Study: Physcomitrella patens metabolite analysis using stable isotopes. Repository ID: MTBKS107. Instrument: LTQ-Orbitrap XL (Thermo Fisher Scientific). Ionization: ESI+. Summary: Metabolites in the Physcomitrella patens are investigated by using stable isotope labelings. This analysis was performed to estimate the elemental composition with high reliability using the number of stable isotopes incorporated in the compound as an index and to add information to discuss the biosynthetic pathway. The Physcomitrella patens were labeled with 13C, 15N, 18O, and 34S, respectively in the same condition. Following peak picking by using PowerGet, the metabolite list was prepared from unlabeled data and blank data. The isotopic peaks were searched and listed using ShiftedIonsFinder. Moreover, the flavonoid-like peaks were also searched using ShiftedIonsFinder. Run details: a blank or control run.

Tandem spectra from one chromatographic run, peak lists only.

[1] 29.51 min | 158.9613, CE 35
97.0039 100
114.9781 19
128.9875 9
117.0119 8
118.0383 8

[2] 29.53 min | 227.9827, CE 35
186.9316 100

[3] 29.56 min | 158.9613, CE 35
97.0573 100
114.9855 18
118.0882 8
129.0182 8
117.0558 7

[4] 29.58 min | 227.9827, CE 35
187.0067 100
209.0777 5

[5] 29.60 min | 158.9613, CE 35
97.0320 100
115.1502 16
118.1536 9
129.0229 9
117.0184 6

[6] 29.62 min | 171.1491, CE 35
130.0664 100
162.1543 27
127.1439 21
129.1564 18
147.9918 13
77.0719 11
93.0887 10
81.1167 8
149.9739 7
65.0906 5
125.0077 5
128.0616 4
85.0232 4

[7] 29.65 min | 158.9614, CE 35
97.0235 100
115.0607 17
129.0351 10
118.1073 8

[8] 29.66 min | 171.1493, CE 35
153.1708 100
130.1220 36
143.1293 26
150.0898 14
129.0896 13
141.0929 10
111.0762 9
127.1395 6
156.1396 6
101.0520 5
162.1194 5
113.0032 4
115.1311 4

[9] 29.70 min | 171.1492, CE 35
130.0912 100
153.1624 85
101.1304 18
150.1665 13
143.1550 13
156.1679 13
154.1413 6
113.1035 6
148.0217 6
109.0818 6
139.1814 5

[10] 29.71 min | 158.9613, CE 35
97.0564 100
114.9855 20
118.1072 11
129.0796 9
116.9895 7

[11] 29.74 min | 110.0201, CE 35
89.7161 100
98.3809 19

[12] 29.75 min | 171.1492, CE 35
89.1035 100
130.1078 5
